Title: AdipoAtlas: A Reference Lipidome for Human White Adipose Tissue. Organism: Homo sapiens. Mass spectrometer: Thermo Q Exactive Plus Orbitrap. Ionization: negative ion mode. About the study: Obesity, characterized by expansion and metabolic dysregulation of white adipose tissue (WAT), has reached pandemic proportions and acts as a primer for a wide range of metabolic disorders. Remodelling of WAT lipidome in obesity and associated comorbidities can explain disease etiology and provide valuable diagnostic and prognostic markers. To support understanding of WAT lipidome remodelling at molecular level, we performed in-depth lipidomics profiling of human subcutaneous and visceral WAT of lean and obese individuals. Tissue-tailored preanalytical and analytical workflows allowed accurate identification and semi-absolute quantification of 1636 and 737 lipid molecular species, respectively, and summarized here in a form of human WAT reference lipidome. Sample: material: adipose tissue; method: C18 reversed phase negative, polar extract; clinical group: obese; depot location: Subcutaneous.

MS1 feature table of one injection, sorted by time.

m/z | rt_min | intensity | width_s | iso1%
515.897 | 13.87 | 5.9e4 | 98 | -
228.903 | 13.88 | 6.3e4 | 74 | -
396.891 | 13.88 | 6.0e4 | 81 | -
144.895 | 13.89 | 4.9e4 | 66 | -
446.906 | 13.90 | 6.9e5 | 143 | -
129.976 | 13.90 | 3.5e5 | 146 | -
364.878 | 13.90 | 5.2e4 | 68 | -
583.884 | 13.90 | 4.7e4 | 89 | -
238.932 | 13.91 | 3.8e5 | 146 | 4
469.913 | 13.91 | 5.2e4 | 95 | -
576.864 | 13.92 | 1.8e5 | 100 | 13
504.864 | 13.92 | 1.5e5 | 99 | 10
574.848 | 13.92 | 4.4e4 | 74 | -
378.918 | 13.93 | 1.2e6 | 146 | 8
582.881 | 13.93 | 3.7e5 | 100 | -
322.904 | 13.93 | 1.9e5 | 109 | -
436.877 | 13.93 | 1.7e5 | 98 | -
644.851 | 13.93 | 1.1e5 | 95 | -
394.892 | 13.93 | 9.6e4 | 105 | -
169.833 | 13.93 | 4.0e4 | 44 | -
312.875 | 13.94 | 6.2e4 | 72 | -
234.912 | 13.94 | 6.0e4 | 99 | -
352.912 | 13.96 | 9.0e4 | 80 | -
374.906 | 13.97 | 2.5e5 | 105 | -
458.868 | 13.97 | 4.2e4 | 64 | -
104.954 | 13.99 | 1.8e5 | 268 | -
512.878 | 13.99 | 6.0e4 | 74 | -
243.953 | 14.00 | 3.9e4 | 53 | -
451.292 | 14.01 | 1.2e5 | 33 | -
310.931 | 14.01 | 9.4e5 | 125 | -
442.894 | 14.01 | 2.1e5 | 100 | 8
510.881 | 14.01 | 1.7e5 | 95 | -
640.839 | 14.01 | 7.7e4 | 92 | -
265.951 | 14.01 | 6.6e4 | 102 | -
498.847 | 14.01 | 4.5e4 | 95 | -
102.957 | 14.02 | 4.6e5 | 274 | -
333.938 | 14.02 | 1.0e5 | 100 | -
317.951 | 14.05 | 9.9e4 | 112 | -
172.958 | 14.06 | 6.7e4 | 8 | -
216.937 | 14.11 | 7.3e4 | 23 | -
520.849 | 14.13 | 7.1e4 | 99 | -
769.503 | 14.13 | 6.0e4 | 17 | -
368.889 | 14.15 | 2.4e5 | 105 | -
526.855 | 14.18 | 3.8e4 | 86 | -
385.939 | 14.19 | 7.2e4 | 89 | -
197.963 | 14.20 | 8.4e4 | 80 | -
432.865 | 14.20 | 4.5e4 | 61 | -
216.937 | 14.20 | 6.0e4 | 6 | -
354.909 | 14.20 | 4.8e4 | 66 | -
500.853 | 14.20 | 4.0e4 | 59 | -
142.896 | 14.21 | 9.3e4 | 582 | -
240.929 | 14.22 | 1.2e5 | 108 | -
160.976 | 14.25 | 1.2e5 | 661 | -
170.944 | 14.25 | 9.3e4 | 84 | -
447.909 | 14.28 | 6.9e4 | 99 | -
438.874 | 14.28 | 6.0e4 | 77 | -
578.869 | 14.29 | 1.2e5 | 75 | -
401.925 | 14.29 | 6.8e4 | 94 | -
216.937 | 14.30 | 6.2e4 | 10 | -
400.909 | 14.33 | 9.0e4 | 109 | -
356.924 | 14.33 | 6.5e4 | 134 | -
189.008 | 14.33 | 6.2e4 | 17 | -
708.826 | 14.33 | 5.5e4 | 73 | -
714.844 | 14.34 | 4.1e4 | 28 | -
604.872 | 14.35 | 7.5e4 | 83 | -
536.884 | 14.36 | 9.3e4 | 98 | -
452.862 | 14.38 | 8.2e4 | 98 | -
650.868 | 14.39 | 2.1e5 | 95 | -
594.435 | 14.39 | 1.0e5 | 12 | 45
526.867 | 14.39 | 6.9e4 | 94 | -
551.448 | 14.39 | 4.7e4 | 13 | -
250.965 | 14.39 | 3.9e4 | 109 | -
526.431 | 14.39 | 3.8e4 | 7 | -
543.438 | 14.39 | 7.1e5 | 13 | 33
640.425 | 14.39 | 1.2e5 | 12 | 43
529.457 | 14.39 | 8.4e4 | 10 | -
724.872 | 14.39 | 7.5e4 | 29 | -
594.854 | 14.39 | 5.6e4 | 74 | -
596.411 | 14.39 | 5.4e4 | 13 | 45
672.859 | 14.39 | 4.1e4 | 80 | -
552.444 | 14.40 | 1.5e5 | 12 | -
176.923 | 14.40 | 4.4e4 | 150 | -
468.896 | 14.41 | 1.1e5 | 104 | -
492.899 | 14.41 | 7.6e4 | 139 | -
520.910 | 14.42 | 4.3e5 | 104 | -
480.441 | 14.42 | 1.5e5 | 12 | 41
656.885 | 14.42 | 1.3e5 | 91 | -
458.879 | 14.42 | 1.0e5 | 100 | -
792.860 | 14.42 | 5.1e4 | 18 | -
566.834 | 14.42 | 4.2e4 | 8 | -
136.862 | 14.43 | 2.6e5 | 277 | -
786.843 | 14.43 | 7.2e4 | 71 | -
646.856 | 14.43 | 7.1e4 | 91 | -
553.447 | 14.43 | 6.1e4 | 13 | -
780.826 | 14.43 | 5.8e4 | 26 | -
545.444 | 14.43 | 5.1e4 | 11 | -
625.364 | 14.43 | 4.1e4 | 13 | -
712.839 | 14.46 | 7.7e4 | 90 | -
566.903 | 14.46 | 7.6e4 | 97 | -
531.883 | 14.46 | 4.2e4 | 74 | -
588.898 | 14.47 | 2.7e5 | 96 | -
216.937 | 14.47 | 6.7e4 | 14 | -
521.913 | 14.47 | 5.0e4 | 96 | -
854.830 | 14.47 | 4.3e4 | 30 | -
384.935 | 14.48 | 8.7e5 | 147 | -
452.923 | 14.48 | 6.7e5 | 143 | -
718.856 | 14.48 | 1.1e5 | 91 | -
526.473 | 14.48 | 4.4e4 | 10 | -
292.987 | 14.48 | 3.8e4 | 79 | -
246.936 | 14.48 | 3.7e4 | 75 | -
239.060 | 14.50 | 4.6e4 | 10 | -
552.463 | 14.58 | 1.7e5 | 9 | 37
1207.766 | 14.58 | 6.1e4 | 10 | 89
542.434 | 14.59 | 4.2e4 | 10 | -
819.518 | 14.60 | 3.7e4 | 13 | -
917.480 | 14.62 | 4.0e4 | 13 | -
856.513 | 14.63 | 1.0e5 | 13 | -
693.471 | 14.63 | 5.8e4 | 21 | -
1059.471 | 14.63 | 4.4e4 | 12 | -
991.484 | 14.65 | 7.2e4 | 13 | -
787.522 | 14.66 | 4.6e5 | 15 | 47
855.509 | 14.66 | 2.3e5 | 13 | -
923.497 | 14.66 | 1.4e5 | 13 | 45
659.510 | 14.66 | 6.4e4 | 12 | -
709.506 | 14.66 | 5.6e4 | 14 | 53
777.493 | 14.66 | 5.6e4 | 13 | 43
849.492 | 14.66 | 4.7e4 | 12 | -
985.467 | 14.66 | 4.3e4 | 11 | -
845.480 | 14.66 | 3.7e4 | 13 | -
158.978 | 14.67 | 7.3e5 | 37 | -
134.865 | 14.79 | 1.1e6 | 4 | -
160.976 | 14.79 | 9.7e4 | 7 | -
686.529 | 14.79 | 3.7e4 | 13 | -
722.498 | 14.80 | 4.8e4 | 15 | -
1151.705 | 14.80 | 3.8e4 | 10 | 62
736.525 | 14.84 | 3.9e4 | 15 | -
653.515 | 14.84 | 2.3e5 | 9 | 48
160.976 | 14.85 | 1.0e5 | 5 | -
134.865 | 14.87 | 1.1e6 | 7 | -
160.976 | 14.90 | 1.0e5 | 6 | -
1085.486 | 14.90 | 4.7e4 | 16 | -
813.537 | 14.91 | 5.8e5 | 16 | 47
795.518 | 14.91 | 1.7e5 | 10 | 51
735.521 | 14.91 | 6.9e4 | 15 | -
803.509 | 14.91 | 6.7e4 | 16 | -
871.496 | 14.91 | 4.5e4 | 13 | 52
943.495 | 14.92 | 5.8e4 | 15 | -
1011.482 | 14.92 | 4.9e4 | 15 | 56
881.525 | 14.93 | 3.1e5 | 15 | 45
949.512 | 14.93 | 1.8e5 | 14 | 40
685.525 | 14.93 | 7.9e4 | 13 | -
1017.499 | 14.93 | 7.7e4 | 17 | 57
875.508 | 14.93 | 5.8e4 | 15 | -
749.516 | 14.94 | 5.0e4 | 15 | 31
737.518 | 14.94 | 3.8e4 | 5 | -
530.470 | 14.97 | 9.5e5 | 12 | -
554.459 | 14.97 | 3.4e5 | 12 | 35
748.513 | 14.97 | 1.1e5 | 18 | -
547.460 | 14.97 | 4.8e4 | 10 | -
520.431 | 15.01 | 9.7e5 | 13 | -
596.451 | 15.01 | 2.6e5 | 13 | 32
531.472 | 15.01 | 1.4e5 | 12 | -
553.463 | 15.01 | 9.6e4 | 11 | -
483.460 | 15.01 | 7.2e4 | 11 | -
598.427 | 15.01 | 5.5e4 | 12 | -
627.380 | 15.01 | 4.6e4 | 14 | -
528.484 | 15.03 | 8.2e4 | 12 | -
519.438 | 15.06 | 9.8e5 | 13 | 15
642.441 | 15.06 | 1.4e5 | 13 | 51
712.838 | 15.06 | 4.5e4 | 44 | -
545.453 | 15.07 | 7.4e5 | 15 | 34
482.457 | 15.07 | 2.0e5 | 12 | -
572.489 | 15.07 | 7.7e4 | 20 | -
718.855 | 15.07 | 7.0e4 | 41 | -
528.447 | 15.07 | 5.5e4 | 4 | -
799.532 | 15.07 | 3.8e4 | 12 | -
786.843 | 15.07 | 3.7e4 | 29 | -
644.851 | 15.09 | 8.9e4 | 62 | -
637.520 | 15.09 | 5.7e4 | 10 | -
798.529 | 15.10 | 8.8e4 | 12 | -
216.937 | 15.10 | 4.4e4 | 9 | -
857.518 | 15.13 | 2.0e5 | 11 | 52
724.872 | 15.13 | 4.0e4 | 34 | -
666.842 | 15.14 | 3.7e4 | 21 | -
839.505 | 15.16 | 5.5e4 | 11 | -
771.518 | 15.16 | 3.9e5 | 13 | 48
530.867 | 15.16 | 7.8e4 | 26 | -
885.540 | 15.16 | 4.4e4 | 10 | -
883.534 | 15.19 | 2.3e5 | 10 | 47
874.560 | 15.19 | 9.2e4 | 14 | 64
435.348 | 15.19 | 5.3e4 | 7 | -
540.463 | 15.19 | 4.6e4 | 11 | 35
505.371 | 15.21 | 4.4e4 | 9 | -
102.902 | 15.22 | 1.2e5 | 425 | -
234.761 | 15.22 | 6.0e4 | 20 | -
577.333 | 15.22 | 5.2e4 | 11 | 40
419.353 | 15.23 | 2.6e5 | 10 | -
458.879 | 15.23 | 8.1e4 | 26 | 19
526.866 | 15.23 | 5.4e4 | 32 | -
588.837 | 15.23 | 4.5e4 | 30 | -
578.869 | 15.24 | 7.7e4 | 56 | -
230.766 | 15.24 | 6.9e4 | 23 | -
453.926 | 15.24 | 5.4e4 | 30 | -
598.854 | 15.25 | 6.8e4 | 29 | -
447.909 | 15.25 | 5.7e4 | 36 | 38
776.535 | 15.25 | 4.6e4 | 12 | -
265.875 | 15.25 | 4.1e4 | 107 | -
951.521 | 15.25 | 3.8e4 | 10 | -
650.868 | 15.26 | 1.5e5 | 61 | -
420.356 | 15.26 | 7.6e4 | 9 | -
232.764 | 15.26 | 7.2e4 | 22 | -
566.903 | 15.26 | 6.1e4 | 31 | -
604.872 | 15.26 | 5.8e4 | 25 | -
640.839 | 15.26 | 4.2e4 | 57 | -
160.976 | 15.27 | 1.2e5 | 30 | -
520.849 | 15.27 | 5.8e4 | 33 | -
401.925 | 15.27 | 4.5e4 | 59 | -
774.529 | 15.28 | 3.0e5 | 20 | 45
510.881 | 15.28 | 1.2e5 | 59 | -
572.851 | 15.28 | 8.8e4 | 26 | -
722.554 | 15.28 | 4.2e4 | 15 | -
843.519 | 15.28 | 4.1e4 | 10 | -
588.898 | 15.29 | 2.4e5 | 64 | -
656.885 | 15.29 | 8.6e4 | 64 | -
444.891 | 15.29 | 6.2e4 | 38 | -
656.825 | 15.29 | 3.9e4 | 24 | -
536.884 | 15.29 | 7.8e4 | 24 | -
146.966 | 15.30 | 9.0e4 | 59 | -
560.886 | 15.30 | 4.8e4 | 33 | -
515.897 | 15.30 | 4.4e4 | 30 | -
721.551 | 15.31 | 8.1e4 | 15 | -
438.874 | 15.31 | 4.1e4 | 32 | -
216.937 | 15.32 | 5.6e4 | 18 | -
512.878 | 15.33 | 4.2e4 | 30 | -
842.516 | 15.34 | 5.6e4 | 16 | -
298.887 | 15.34 | 4.0e4 | 44 | -
646.856 | 15.34 | 3.7e4 | 48 | -
167.837 | 15.38 | 3.8e4 | 54 | -
859.534 | 15.41 | 4.2e4 | 11 | -
673.526 | 15.43 | 4.5e4 | 10 | 42
598.505 | 15.44 | 3.8e4 | 10 | 46
801.537 | 15.48 | 1.9e5 | 12 | 57
216.937 | 15.48 | 4.0e4 | 5 | -
850.560 | 15.48 | 3.4e5 | 17 | -
869.523 | 15.48 | 1.3e5 | 13 | 51
707.487 | 15.48 | 7.0e4 | 19 | -
918.548 | 15.48 | 6.9e4 | 13 | 43
852.566 | 15.48 | 5.4e4 | 15 | -
769.502 | 15.48 | 5.0e4 | 10 | 41
1005.499 | 15.50 | 4.0e4 | 12 | 46
937.511 | 15.51 | 6.8e4 | 13 | 55
797.534 | 15.53 | 7.6e4 | 11 | -
851.563 | 15.54 | 1.6e5 | 17 | -
134.865 | 15.57 | 1.2e6 | 8 | -
160.976 | 15.57 | 1.2e5 | 9 | -
1173.760 | 15.58 | 2.1e5 | 9 | 87
826.552 | 15.58 | 5.4e4 | 4 | -
893.535 | 15.65 | 6.0e4 | 13 | -
538.484 | 15.66 | 1.2e5 | 11 | 44
762.508 | 15.66 | 4.5e4 | 16 | 44
135.011 | 15.67 | 5.0e4 | 58 | -
216.937 | 15.67 | 4.8e4 | 14 | -
960.519 | 15.67 | 6.3e4 | 14 | -
313.078 | 15.68 | 4.9e4 | 8 | -
824.545 | 15.70 | 6.6e5 | 14 | 48
892.532 | 15.70 | 1.2e5 | 14 | -
828.564 | 15.70 | 6.9e4 | 16 | -
780.518 | 15.70 | 5.5e4 | 12 | -
295.954 | 15.71 | 4.7e4 | 34 | -
826.561 | 15.75 | 3.0e5 | 20 | 48
1175.776 | 15.75 | 2.1e5 | 10 | 67
759.566 | 15.75 | 5.9e4 | 17 | 43
762.529 | 15.77 | 6.6e4 | 13 | -
894.548 | 15.77 | 6.5e4 | 18 | 53
256.955 | 15.78 | 1.0e5 | 64 | -
115.021 | 15.80 | 5.0e4 | 19 | -
763.560 | 15.81 | 6.6e4 | 13 | -
178.978 | 15.85 | 4.1e5 | 64 | 4
100.904 | 15.85 | 1.6e5 | 429 | -
205.014 | 15.85 | 9.9e4 | 10 | -
105.017 | 15.85 | 9.2e4 | 22 | -
221.025 | 15.85 | 8.4e4 | 55 | -
812.545 | 15.85 | 7.1e4 | 13 | 43
736.492 | 15.85 | 4.4e4 | 10 | 44
158.978 | 15.86 | 9.5e5 | 56 | -
362.941 | 15.86 | 4.3e5 | 76 | -
800.545 | 15.86 | 4.3e5 | 21 | 47
294.953 | 15.86 | 3.8e5 | 226 | -
808.550 | 15.86 | 1.3e5 | 12 | 55
868.532 | 15.86 | 8.9e4 | 21 | -
591.348 | 15.86 | 6.5e4 | 9 | 38
876.576 | 15.86 | 4.4e4 | 10 | 75
936.520 | 15.86 | 4.0e4 | 14 | -
610.273 | 15.86 | 4.0e4 | 11 | -
136.863 | 15.86 | 8.6e5 | 273 | -
100.905 | 15.86 | 2.5e5 | 422 | -
519.386 | 15.86 | 2.4e5 | 9 | 33
518.390 | 15.86 | 7.6e4 | 8 | -
333.898 | 15.86 | 7.0e4 | 21 | -
263.877 | 15.86 | 6.6e4 | 117 | -
404.882 | 15.86 | 4.2e4 | 12 | -
521.913 | 15.86 | 4.2e4 | 12 | -
160.935 | 15.87 | 1.0e5 | 16 | -
823.549 | 15.88 | 3.8e4 | 12 | -
216.937 | 15.89 | 5.4e4 | 19 | -
104.021 | 15.89 | 4.2e4 | 24 | -
204.017 | 15.90 | 7.1e4 | 11 | -
158.978 | 15.91 | 8.3e5 | 3 | -
138.860 | 15.92 | 1.7e5 | 541 | -
1068.668 | 15.94 | 1.2e5 | 11 | 61
586.505 | 15.95 | 1.0e5 | 12 | 40
944.508 | 15.98 | 7.0e4 | 10 | -
1012.496 | 15.99 | 4.1e4 | 9 | -
876.521 | 16.01 | 1.3e5 | 10 | -
116.921 | 16.03 | 8.8e4 | 34 | -
210.884 | 16.03 | 4.4e4 | 18 | -
165.979 | 16.04 | 1.4e5 | 24 | -
622.466 | 16.04 | 7.2e4 | 6 | 43
668.456 | 16.04 | 4.6e4 | 5 | 34
158.975 | 16.05 | 1.1e6 | 9 | -
544.450 | 16.05 | 7.5e5 | 8 | 33
808.534 | 16.05 | 3.4e5 | 11 | 41
159.975 | 16.05 | 1.2e5 | 34 | -
572.473 | 16.05 | 1.0e5 | 8 | 22
402.885 | 16.05 | 7.2e4 | 65 | -
335.896 | 16.05 | 4.2e4 | 9 | -
100.933 | 16.05 | 5.3e5 | 21 | -
136.872 | 16.05 | 9.5e4 | 5 | -
101.934 | 16.05 | 7.4e4 | 32 | -
188.894 | 16.05 | 4.7e4 | 7 | -
190.891 | 16.05 | 4.0e4 | 3 | -
180.973 | 16.06 | 7.2e5 | 353 | 4
157.012 | 16.06 | 1.7e5 | 37 | -
146.901 | 16.06 | 6.8e4 | 6 | -
852.575 | 16.06 | 6.6e4 | 5 | 57
156.981 | 16.06 | 5.1e4 | 32 | -
445.368 | 16.06 | 4.0e4 | 6 | -
789.489 | 16.06 | 3.7e4 | 8 | -
310.931 | 16.07 | 7.6e5 | 16 | -
788.545 | 16.07 | 1.6e5 | 9 | 47
227.967 | 16.07 | 1.3e5 | 8 | 21
178.949 | 16.07 | 9.4e4 | 80 | -
144.904 | 16.07 | 7.8e4 | 8 | -
226.966 | 16.08 | 1.1e6 | 8 | 5
571.469 | 16.08 | 3.7e5 | 12 | -
784.550 | 16.08 | 7.2e4 | 10 | 54
114.990 | 16.08 | 5.9e4 | 9 | -
156.929 | 16.08 | 5.2e4 | 9 | -
124.991 | 16.08 | 4.5e4 | 9 | -
200.919 | 16.08 | 4.3e4 | 11 | -
663.536 | 16.09 | 7.4e4 | 7 | 55
190.891 | 16.09 | 5.0e4 | 4 | -
266.910 | 16.09 | 3.8e4 | 7 | -
139.007 | 16.10 | 3.4e5 | 7 | -
113.989 | 16.10 | 1.5e5 | 14 | -
114.989 | 16.10 | 1.2e5 | 10 | -
154.933 | 16.10 | 9.1e4 | 12 | -
176.960 | 16.10 | 5.7e4 | 42 | -
192.929 | 16.10 | 4.1e4 | 11 | -
172.023 | 16.10 | 4.0e4 | 11 | -
196.023 | 16.10 | 3.8e4 | 9 | -
108.935 | 16.11 | 2.9e5 | 355 | -
175.959 | 16.11 | 1.4e5 | 74 | -
146.938 | 16.11 | 9.6e4 | 6 | -
265.148 | 16.11 | 7.2e4 | 9 | -
198.922 | 16.11 | 6.9e4 | 11 | -
110.943 | 16.11 | 6.6e4 | 9 | -
154.923 | 16.11 | 4.3e4 | 15 | -
112.940 | 16.11 | 4.2e4 | 8 | -
387.114 | 16.11 | 3.9e4 | 10 | -
747.520 | 16.12 | 8.1e5 | 9 | 44
570.466 | 16.12 | 7.8e5 | 11 | -
572.463 | 16.12 | 2.7e5 | 10 | 35
739.538 | 16.12 | 2.2e5 | 19 | -
130.983 | 16.12 | 1.1e5 | 10 | -
802.538 | 16.12 | 1.1e5 | 11 | 49
190.928 | 16.12 | 1.0e5 | 12 | -
814.539 | 16.12 | 7.9e4 | 9 | -
159.982 | 16.12 | 6.5e4 | 7 | -
309.174 | 16.12 | 5.4e4 | 7 | -
756.518 | 16.12 | 5.4e4 | 12 | 44
810.528 | 16.12 | 5.2e4 | 6 | -
209.095 | 16.12 | 5.0e4 | 12 | -
575.356 | 16.12 | 4.3e4 | 10 | -
975.606 | 16.12 | 4.2e4 | 10 | -
597.305 | 16.12 | 4.2e4 | 15 | 48
780.518 | 16.12 | 4.0e4 | 4 | -
737.537 | 16.12 | 4.5e5 | 16 | -
597.485 | 16.12 | 3.3e5 | 11 | -
788.524 | 16.12 | 1.7e5 | 12 | 63
841.520 | 16.12 | 9.5e4 | 12 | 62
887.671 | 16.12 | 4.3e4 | 11 | -
721.502 | 16.13 | 4.7e5 | 12 | 40
100.933 | 16.13 | 4.7e5 | 9 | -
139.007 | 16.13 | 3.2e5 | 13 | 4
530.353 | 16.13 | 1.0e5 | 11 | -
749.525 | 16.14 | 9.2e4 | 10 | -
116.004 | 16.14 | 5.7e4 | 7 | -
836.544 | 16.14 | 4.9e4 | 10 | -
545.346 | 16.14 | 4.7e4 | 11 | -
